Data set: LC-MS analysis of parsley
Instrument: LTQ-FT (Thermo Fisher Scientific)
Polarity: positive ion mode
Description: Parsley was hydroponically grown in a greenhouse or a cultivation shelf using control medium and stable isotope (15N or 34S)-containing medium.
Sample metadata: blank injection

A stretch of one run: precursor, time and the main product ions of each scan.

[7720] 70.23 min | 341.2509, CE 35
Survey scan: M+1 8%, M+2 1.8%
[314.3490, 10], [325.2968, 100]

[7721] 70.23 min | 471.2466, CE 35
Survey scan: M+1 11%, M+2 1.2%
[177.0182, 9], [218.0072, 65], [261.0752, 17], [428.4859, 15], [430.1251, 30], [431.1117, 100], [440.8762, 11], [448.3378, 24], [453.2352, 14], [455.1195, 20]

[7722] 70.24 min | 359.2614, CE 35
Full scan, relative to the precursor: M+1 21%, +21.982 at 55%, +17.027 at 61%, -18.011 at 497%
[222.9969, 4], [265.2701, 12], [313.2299, 16], [317.9967, 5], [341.3652, 100]

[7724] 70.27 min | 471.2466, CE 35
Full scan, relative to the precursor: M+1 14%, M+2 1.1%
[176.9757, 8], [217.8754, 43], [415.2494, 5], [430.0935, 100], [446.2768, 4], [447.7072, 22], [453.2585, 5]

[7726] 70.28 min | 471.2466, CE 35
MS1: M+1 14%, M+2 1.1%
[217.9180, 40], [329.3542, 10], [382.3940, 9], [392.9208, 9], [427.8116, 9], [429.2855, 8], [430.1230, 75], [431.0984, 100], [448.1714, 8], [453.5446, 14]

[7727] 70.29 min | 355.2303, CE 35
[313.0422, 7], [313.9178, 100], [326.3814, 37], [331.0686, 15], [331.9737, 16], [337.2309, 66]

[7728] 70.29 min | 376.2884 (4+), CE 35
[255.3677, 6], [259.4669, 9], [290.8920, 5], [313.2944, 10], [315.1873, 6], [334.8349, 100], [336.0533, 8], [338.8339, 6], [358.2254, 22], [359.1902, 11]

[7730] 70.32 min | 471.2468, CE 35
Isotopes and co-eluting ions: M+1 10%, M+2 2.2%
[218.0063, 43], [219.9803, 7], [430.0302, 100], [447.7272, 22], [453.1556, 12]

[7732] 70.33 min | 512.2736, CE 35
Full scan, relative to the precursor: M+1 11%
[150.9373, 31], [243.0047, 31], [354.9685, 40], [378.6870, 46], [458.4128, 25], [493.3499, 71], [494.6885, 100], [495.3816, 28]

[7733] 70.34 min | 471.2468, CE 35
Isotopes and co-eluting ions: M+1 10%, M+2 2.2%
[218.0236, 51], [335.4072, 11], [356.1890, 9], [389.9618, 9], [430.1773, 55], [431.1403, 100], [448.8608, 37], [453.2427, 18], [454.1383, 28], [455.2849, 10]

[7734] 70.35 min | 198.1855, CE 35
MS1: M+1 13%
[68.9372, 57], [80.9471, 41], [82.9137, 100], [92.9198, 45], [95.0211, 47], [96.9511, 87], [106.9931, 55], [111.0031, 42], [120.9812, 54], [128.0379, 34]

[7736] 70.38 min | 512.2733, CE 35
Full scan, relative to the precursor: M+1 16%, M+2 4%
[304.7850, 40], [329.7080, 38], [339.3422, 53], [398.3691, 31], [421.9152, 29], [465.2853, 48], [466.4666, 38], [471.0880, 43], [488.5105, 38], [494.2442, 100]

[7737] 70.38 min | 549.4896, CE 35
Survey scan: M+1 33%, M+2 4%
[239.0680, 19], [310.1945, 13], [312.2995, 17], [449.4042, 14], [489.4979, 16], [513.3163, 14], [521.2727, 14], [522.2343, 14], [530.9083, 100], [531.9061, 53]

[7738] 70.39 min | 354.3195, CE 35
[295.2088, 8], [313.2607, 100], [326.3732, 80], [331.0554, 60], [336.3157, 22]

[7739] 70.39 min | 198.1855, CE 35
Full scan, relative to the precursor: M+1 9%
[68.8983, 66], [80.9407, 74], [92.9430, 52], [95.0055, 54], [96.9635, 100], [99.8899, 41], [106.9382, 81], [113.9953, 40], [121.0226, 65], [128.0102, 40]

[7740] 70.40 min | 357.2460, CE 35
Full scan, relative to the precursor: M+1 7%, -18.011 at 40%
[314.8739, 8], [315.8823, 16], [321.1251, 7], [339.4167, 100]

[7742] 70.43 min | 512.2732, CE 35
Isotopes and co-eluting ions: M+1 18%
[177.0118, 79], [367.1410, 79], [408.4902, 74], [438.2604, 79], [439.7609, 74], [470.9269, 74], [481.5220, 84], [485.4846, 73], [493.0748, 69], [493.8912, 100]

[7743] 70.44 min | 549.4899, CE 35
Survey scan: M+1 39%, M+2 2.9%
[237.2841, 11], [257.0363, 12], [283.3033, 11], [312.7602, 41], [429.4724, 16], [479.1838, 12], [490.8265, 28], [521.3273, 12], [531.0710, 100], [531.7987, 60]

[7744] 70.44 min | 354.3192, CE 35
[313.2283, 100], [331.1935, 55], [336.3030, 33], [337.2628, 6]

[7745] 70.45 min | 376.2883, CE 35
[194.9431, 7], [272.2779, 25], [308.7945, 10], [313.2841, 9], [331.8135, 14], [334.9343, 100], [341.1863, 29], [359.2988, 18], [360.4310, 11], [364.3545, 8]

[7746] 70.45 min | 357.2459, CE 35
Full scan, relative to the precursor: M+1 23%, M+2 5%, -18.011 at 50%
[312.2499, 5], [315.9644, 15], [321.2499, 4], [339.1152, 100]

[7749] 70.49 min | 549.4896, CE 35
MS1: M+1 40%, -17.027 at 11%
[277.1180, 34], [433.2139, 24], [503.3175, 100], [504.6661, 34], [513.5297, 36], [520.3547, 30], [531.0572, 76], [531.7601, 44], [534.6795, 29], [539.7574, 72]

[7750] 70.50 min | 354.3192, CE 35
[295.2449, 8], [313.2480, 100], [330.9929, 42], [336.3508, 30]

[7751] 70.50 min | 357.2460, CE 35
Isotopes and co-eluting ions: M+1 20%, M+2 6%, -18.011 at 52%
[310.8726, 5], [314.9728, 11], [315.8732, 19], [321.3247, 7], [333.6863, 7], [338.6865, 20], [339.3111, 100]

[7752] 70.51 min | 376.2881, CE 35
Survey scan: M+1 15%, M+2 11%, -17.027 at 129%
[292.8057, 25], [327.1664, 51], [331.2392, 37], [335.0607, 82], [340.0580, 46], [341.3955, 100], [344.9811, 27], [354.3250, 26], [357.8793, 50], [367.1294, 49]

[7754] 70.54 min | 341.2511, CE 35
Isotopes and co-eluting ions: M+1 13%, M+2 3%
[134.9933, 6], [323.3335, 100]

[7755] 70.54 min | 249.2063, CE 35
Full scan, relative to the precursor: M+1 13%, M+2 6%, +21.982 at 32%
[114.9275, 30], [116.9585, 18], [173.0622, 100], [175.0803, 12], [207.1284, 4], [207.9018, 5], [213.1343, 4], [231.1277, 23]

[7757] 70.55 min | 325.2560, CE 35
[247.2082, 5], [268.1783, 75], [269.2263, 100], [307.2580, 28]

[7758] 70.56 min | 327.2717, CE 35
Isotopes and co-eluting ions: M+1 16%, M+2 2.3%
[228.1925, 4], [282.0885, 7], [287.0342, 6], [300.2779, 7], [310.3182, 100], [311.2708, 10]

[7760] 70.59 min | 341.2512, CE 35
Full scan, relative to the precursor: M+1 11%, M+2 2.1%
[247.2616, 7], [323.2347, 100]

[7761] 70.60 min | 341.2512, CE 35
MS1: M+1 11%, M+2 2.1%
[307.2858, 5], [325.2719, 100]

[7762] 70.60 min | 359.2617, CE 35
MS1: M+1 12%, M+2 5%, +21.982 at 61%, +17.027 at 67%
[251.2234, 8], [275.1920, 5], [313.3000, 9], [317.9449, 11], [331.3068, 4], [341.3141, 100]

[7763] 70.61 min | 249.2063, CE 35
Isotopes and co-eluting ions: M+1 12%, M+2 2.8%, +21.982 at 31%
[100.8709, 5], [114.8905, 21], [117.0000, 11], [173.0450, 100], [174.9924, 10], [207.9925, 5], [228.2090, 6], [231.1513, 25]

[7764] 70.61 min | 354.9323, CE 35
[295.2531, 6], [313.2538, 100], [313.9630, 40], [326.3693, 58], [331.0534, 49], [331.8540, 8], [336.1838, 16], [337.3595, 37]

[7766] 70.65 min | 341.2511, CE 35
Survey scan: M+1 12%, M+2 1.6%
[135.0575, 5], [247.2000, 4], [323.3315, 100]

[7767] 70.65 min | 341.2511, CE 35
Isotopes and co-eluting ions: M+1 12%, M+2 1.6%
[324.6992, 22], [325.3999, 100]

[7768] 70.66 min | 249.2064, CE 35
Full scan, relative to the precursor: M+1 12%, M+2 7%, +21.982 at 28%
[114.9627, 27], [117.0171, 10], [172.9991, 100], [174.9546, 10], [203.0030, 5], [231.1577, 12]

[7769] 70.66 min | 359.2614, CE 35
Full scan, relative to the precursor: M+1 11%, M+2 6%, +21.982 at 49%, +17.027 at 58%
[251.2422, 11], [265.1127, 4], [296.3408, 8], [313.1959, 5], [317.9066, 10], [323.3383, 4], [341.3936, 100]

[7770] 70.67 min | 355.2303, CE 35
[266.9478, 6], [313.2662, 45], [313.9127, 100], [319.2660, 6], [327.2980, 21], [331.1162, 23], [331.9010, 22], [336.7589, 20], [337.3848, 87]

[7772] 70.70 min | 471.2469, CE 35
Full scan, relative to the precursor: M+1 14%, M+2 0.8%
[176.9089, 5], [194.9328, 6], [218.0283, 46], [247.7914, 5], [430.2661, 100], [447.9191, 24], [453.4140, 12]

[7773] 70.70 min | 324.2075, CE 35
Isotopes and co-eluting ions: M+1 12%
[268.1338, 100]

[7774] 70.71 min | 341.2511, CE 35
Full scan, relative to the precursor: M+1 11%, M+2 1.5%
[307.3412, 4], [325.3887, 100]

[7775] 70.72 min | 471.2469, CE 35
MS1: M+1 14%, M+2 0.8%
[217.8690, 40], [218.8214, 34], [416.2142, 15], [430.1619, 42], [431.2391, 100], [444.0391, 16], [448.0971, 18], [448.9234, 31], [451.2284, 13], [454.1901, 16]

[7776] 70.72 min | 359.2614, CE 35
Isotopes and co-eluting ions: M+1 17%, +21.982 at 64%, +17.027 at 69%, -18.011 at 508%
[251.3109, 17], [265.3327, 7], [276.0702, 4], [313.1597, 8], [314.8436, 9], [318.0622, 16], [323.3184, 6], [341.3413, 100]

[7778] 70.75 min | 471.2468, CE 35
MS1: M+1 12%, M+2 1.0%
[176.9676, 8], [194.8655, 4], [217.9888, 39], [425.2166, 4], [430.0973, 100], [447.7785, 29], [453.2267, 9]

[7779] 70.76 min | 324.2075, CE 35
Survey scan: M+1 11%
[268.1290, 100]

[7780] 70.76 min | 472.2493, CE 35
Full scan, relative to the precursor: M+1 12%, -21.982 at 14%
[148.1500, 11], [217.8013, 20], [265.1966, 14], [346.8015, 12], [385.2667, 17], [400.4648, 13], [430.7032, 100], [431.3566, 73], [449.0209, 15], [454.2885, 26]

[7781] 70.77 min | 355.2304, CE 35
[312.8947, 7], [313.7223, 100], [327.3671, 15], [331.2028, 22], [331.8960, 10], [337.3051, 64]

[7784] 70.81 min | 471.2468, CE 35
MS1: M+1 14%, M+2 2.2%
[176.9442, 11], [217.9826, 67], [425.0050, 7], [430.1206, 100], [447.6929, 30], [452.6567, 5]

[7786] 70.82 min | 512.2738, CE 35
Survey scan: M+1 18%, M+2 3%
[404.7760, 32], [415.4824, 50], [453.3127, 47], [467.9678, 77], [470.6786, 27], [493.9680, 100], [494.8469, 62], [502.7191, 69]

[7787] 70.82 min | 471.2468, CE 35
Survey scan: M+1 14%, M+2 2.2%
[177.9472, 8], [217.9594, 22], [263.1597, 8], [331.0587, 8], [348.2762, 8], [430.1186, 27], [431.1413, 100], [448.4767, 16], [454.2795, 25], [463.0999, 25]

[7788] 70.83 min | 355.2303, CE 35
[267.0148, 6], [313.3838, 65], [314.0479, 100], [326.3753, 71], [327.3533, 24], [331.1432, 18], [331.9758, 31], [337.3030, 91]

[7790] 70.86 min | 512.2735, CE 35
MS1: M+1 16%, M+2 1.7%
[406.1278, 30], [466.0188, 39], [468.2952, 79], [477.4665, 24], [479.8019, 28], [491.1496, 30], [493.4390, 65], [494.5250, 100], [496.2250, 24], [503.2872, 53]

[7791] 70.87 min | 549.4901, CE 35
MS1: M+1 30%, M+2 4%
[212.8425, 14], [219.2438, 14], [298.2192, 12], [309.3473, 12], [310.3528, 21], [494.5369, 12], [503.2282, 43], [508.1064, 24], [530.3336, 25], [531.2479, 100]

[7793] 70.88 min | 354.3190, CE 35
[295.2545, 6], [313.2518, 100], [331.0773, 42], [336.3058, 19]

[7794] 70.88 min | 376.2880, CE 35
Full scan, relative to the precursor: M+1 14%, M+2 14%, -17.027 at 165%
[207.1868, 12], [287.0457, 16], [287.9317, 15], [313.1866, 17], [333.3120, 14], [334.8775, 44], [341.3039, 53], [358.3839, 100], [359.2356, 17], [371.7746, 20]

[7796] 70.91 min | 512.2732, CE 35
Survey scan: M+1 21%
[277.2279, 22], [301.9508, 20], [397.2750, 19], [420.1887, 22], [440.0171, 17], [484.1151, 27], [494.4582, 100], [495.3992, 71], [498.3579, 20], [510.2147, 18]

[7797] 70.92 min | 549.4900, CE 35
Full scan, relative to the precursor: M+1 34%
[259.1815, 12], [310.0858, 15], [489.3899, 19], [503.3882, 28], [504.3256, 22], [505.3747, 20], [506.1769, 12], [507.8481, 17], [525.4785, 11], [531.1028, 100]

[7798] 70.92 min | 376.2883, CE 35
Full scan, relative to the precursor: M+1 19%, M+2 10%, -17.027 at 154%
[212.0496, 18], [229.2315, 14], [313.2502, 40], [327.0497, 80], [333.2699, 14], [335.0395, 32], [340.1111, 23], [341.3369, 100], [355.2256, 37], [357.9402, 80]

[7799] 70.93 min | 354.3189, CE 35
[313.2371, 100], [331.1662, 55], [336.3227, 38], [344.9497, 6]

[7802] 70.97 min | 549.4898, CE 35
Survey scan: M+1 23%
[254.9892, 13], [310.7232, 27], [335.3497, 43], [377.3291, 13], [389.4578, 13], [508.3267, 26], [521.0889, 13], [525.9742, 29], [530.9417, 100], [531.6415, 26]

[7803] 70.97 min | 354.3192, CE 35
[295.2830, 7], [313.2358, 100], [331.2129, 39], [336.3225, 41]

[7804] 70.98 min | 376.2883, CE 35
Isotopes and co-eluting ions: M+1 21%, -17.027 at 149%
[139.1758, 41], [275.2207, 29], [293.2250, 58], [304.6687, 25], [327.0153, 34], [331.3123, 41], [333.1434, 41], [335.0282, 100], [341.2896, 98], [355.1226, 50]

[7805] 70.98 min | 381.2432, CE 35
[283.2115, 8], [321.1523, 10], [329.0646, 5], [335.2578, 8], [339.9365, 6], [353.2872, 4], [359.3711, 4], [363.3528, 100], [371.6564, 5]

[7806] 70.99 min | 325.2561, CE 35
[212.0866, 6], [247.2414, 5], [268.1628, 99], [269.1759, 100], [307.2903, 35]

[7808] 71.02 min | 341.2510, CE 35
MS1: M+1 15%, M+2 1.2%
[149.0172, 4], [323.2376, 100]

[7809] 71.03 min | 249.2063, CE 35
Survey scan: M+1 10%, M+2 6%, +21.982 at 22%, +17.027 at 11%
[100.9415, 10], [114.9370, 25], [116.9679, 20], [173.0246, 100], [174.8996, 14], [193.1871, 10], [231.0381, 14]

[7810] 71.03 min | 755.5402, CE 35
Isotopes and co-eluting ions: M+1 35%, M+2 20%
[308.9017, 59], [410.4362, 45], [443.1925, 82], [527.2386, 54], [629.0382, 77], [690.9523, 63], [696.3318, 92], [708.5259, 100], [714.2508, 54], [737.7277, 96]

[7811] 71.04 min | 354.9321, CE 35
[267.0375, 5], [295.3019, 4], [313.2344, 100], [314.0533, 46], [326.3175, 62], [331.0967, 46], [331.8859, 8], [336.3810, 30], [337.3763, 37]

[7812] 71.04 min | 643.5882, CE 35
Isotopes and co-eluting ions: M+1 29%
[304.3004, 20], [545.4481, 14], [583.5093, 15], [593.6965, 11], [607.2227, 19], [613.9793, 34], [624.4210, 27], [625.5995, 100], [631.0172, 18], [633.2820, 21]

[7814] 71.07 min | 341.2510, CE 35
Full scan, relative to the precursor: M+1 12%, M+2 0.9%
[121.0610, 4], [247.2209, 7], [323.2637, 100]

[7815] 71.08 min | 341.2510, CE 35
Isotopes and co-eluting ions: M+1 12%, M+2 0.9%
[325.2884, 100]

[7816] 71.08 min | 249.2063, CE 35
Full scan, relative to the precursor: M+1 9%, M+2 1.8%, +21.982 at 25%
[100.9561, 11], [114.9320, 54], [116.9808, 34], [133.0383, 9], [172.9682, 100], [175.0077, 23], [193.0919, 5], [231.0395, 23]

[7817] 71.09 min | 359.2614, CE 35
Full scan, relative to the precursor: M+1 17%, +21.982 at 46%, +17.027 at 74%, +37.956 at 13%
[251.2746, 11], [274.9878, 5], [296.3715, 10], [317.0316, 6], [317.8433, 12], [323.2878, 9], [341.3971, 100]

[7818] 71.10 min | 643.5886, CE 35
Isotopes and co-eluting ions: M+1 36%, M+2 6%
[245.2295, 60], [255.3109, 46], [256.0528, 46], [415.1773, 52], [470.5612, 78], [558.3914, 58], [559.4438, 48], [585.1758, 68], [599.0618, 55], [625.5971, 100]

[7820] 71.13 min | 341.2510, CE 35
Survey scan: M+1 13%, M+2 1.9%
[323.2497, 100]

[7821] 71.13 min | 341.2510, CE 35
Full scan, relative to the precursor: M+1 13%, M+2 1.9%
[325.1954, 100]

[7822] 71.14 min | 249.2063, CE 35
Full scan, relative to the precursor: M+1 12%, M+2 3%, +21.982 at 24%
[100.9382, 11], [114.9437, 23], [116.9470, 25], [172.9575, 100], [175.0868, 24], [192.9450, 8], [231.1529, 20]

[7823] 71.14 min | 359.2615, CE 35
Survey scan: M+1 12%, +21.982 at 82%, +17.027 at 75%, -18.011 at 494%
[251.3019, 8], [313.1749, 4], [315.6833, 4], [317.9250, 8], [341.3362, 100], [350.0095, 5]

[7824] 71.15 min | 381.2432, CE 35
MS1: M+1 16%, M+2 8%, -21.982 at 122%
[335.1427, 8], [339.9822, 16], [362.6597, 27], [363.3142, 100]

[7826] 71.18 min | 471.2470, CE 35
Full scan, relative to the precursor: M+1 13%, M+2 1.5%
[176.9431, 5], [217.9736, 54], [261.7786, 6], [384.2037, 12], [412.7881, 7], [430.1871, 100], [446.7107, 10], [447.8938, 33], [452.9075, 9], [453.7113, 7]

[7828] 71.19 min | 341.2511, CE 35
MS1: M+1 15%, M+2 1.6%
[307.2920, 4], [325.2907, 100]

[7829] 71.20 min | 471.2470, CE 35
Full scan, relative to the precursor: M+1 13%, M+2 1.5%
[217.9965, 68], [218.9358, 34], [291.2888, 9], [410.1047, 14], [416.4792, 23], [426.2557, 10], [430.5287, 58], [431.2336, 100], [448.3676, 23], [454.4323, 34]

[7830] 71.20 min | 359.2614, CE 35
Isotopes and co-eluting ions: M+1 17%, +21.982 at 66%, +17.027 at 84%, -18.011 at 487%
[255.1350, 4], [265.3261, 7], [323.3767, 9], [341.4129, 100]

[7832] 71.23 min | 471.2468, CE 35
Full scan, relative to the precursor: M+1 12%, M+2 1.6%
[176.7939, 13], [217.9633, 43], [261.7901, 7], [384.3622, 5], [411.3831, 6], [430.0867, 100], [447.8098, 19], [453.3342, 14], [463.0964, 4]

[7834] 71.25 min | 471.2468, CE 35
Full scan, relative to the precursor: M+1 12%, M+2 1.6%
[176.9071, 8], [217.9677, 33], [218.8897, 7], [387.4713, 13], [424.6535, 6], [426.3301, 8], [429.7914, 7], [431.1440, 100], [448.0031, 7], [449.0406, 18]

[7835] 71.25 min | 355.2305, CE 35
[313.2586, 59], [314.0516, 93], [319.3339, 6], [327.3883, 30], [331.0865, 16], [331.9043, 28], [337.2528, 100]

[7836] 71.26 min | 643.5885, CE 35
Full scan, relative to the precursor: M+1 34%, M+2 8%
[397.3270, 12], [447.0952, 11], [557.3749, 15], [597.0062, 30], [609.4662, 12], [619.6628, 16], [622.6783, 16], [623.4170, 14], [625.3121, 100], [626.1245, 22]

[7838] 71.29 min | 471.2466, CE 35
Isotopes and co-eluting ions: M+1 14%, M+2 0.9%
[218.0227, 58], [430.1252, 100], [446.7447, 5], [452.2428, 9], [453.3803, 8]

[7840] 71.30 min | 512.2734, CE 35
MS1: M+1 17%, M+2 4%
[283.0793, 62], [321.3347, 53], [348.7808, 66], [369.2592, 100], [464.2018, 79], [466.9894, 79], [469.2549, 66], [483.7315, 96], [503.7875, 58], [508.8670, 97]

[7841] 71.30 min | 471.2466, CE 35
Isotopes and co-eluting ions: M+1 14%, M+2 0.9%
[217.9720, 16], [218.9630, 16], [296.3452, 5], [351.2212, 6], [413.0755, 5], [430.2350, 35], [431.0816, 100], [448.7877, 21], [454.3755, 29], [456.4076, 6]

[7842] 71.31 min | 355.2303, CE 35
[313.1272, 12], [313.9185, 100], [331.0984, 13], [331.9822, 15], [337.2605, 69]

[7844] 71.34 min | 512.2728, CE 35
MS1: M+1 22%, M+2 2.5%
[322.7808, 37], [335.9055, 39], [442.7994, 31], [470.3446, 58], [473.4524, 33], [476.3192, 38], [492.2083, 26], [494.4256, 100], [502.7167, 49], [504.4487, 45]

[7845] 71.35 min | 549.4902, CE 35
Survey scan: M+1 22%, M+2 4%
[221.1679, 34], [457.0984, 31], [478.7423, 41], [503.2211, 82], [505.5141, 40], [508.0474, 38], [526.6804, 29], [531.4413, 100], [532.4981, 51], [543.6055, 29]

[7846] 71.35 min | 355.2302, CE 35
[313.2643, 54], [314.0410, 100], [327.3754, 27], [331.2439, 33], [332.0626, 22], [336.7355, 18], [337.3748, 68]

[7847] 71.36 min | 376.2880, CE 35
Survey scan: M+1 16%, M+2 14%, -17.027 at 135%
[233.2804, 20], [238.8293, 16], [245.0636, 20], [265.2383, 13], [312.9449, 16], [327.3979, 16], [335.1555, 37], [355.2745, 42], [358.3280, 100], [359.2888, 39]

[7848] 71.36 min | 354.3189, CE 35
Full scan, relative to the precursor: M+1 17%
[295.2257, 6], [313.1714, 100], [326.3611, 80], [331.1900, 66], [336.4083, 27], [337.2811, 5]

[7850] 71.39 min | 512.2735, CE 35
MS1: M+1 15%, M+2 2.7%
[232.1441, 56], [316.3770, 44], [376.8076, 56], [401.0897, 64], [439.6619, 97], [462.8908, 59], [470.9888, 100], [483.3135, 48], [490.2062, 56], [495.0710, 60]

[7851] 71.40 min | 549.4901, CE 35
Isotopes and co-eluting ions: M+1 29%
[237.0992, 27], [239.1280, 43], [283.1868, 29], [368.9826, 15], [384.1564, 22], [457.8168, 14], [514.1412, 31], [526.4029, 28], [531.4686, 100], [539.8693, 24]

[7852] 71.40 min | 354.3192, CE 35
[313.2664, 100], [331.2086, 40], [336.2537, 24]
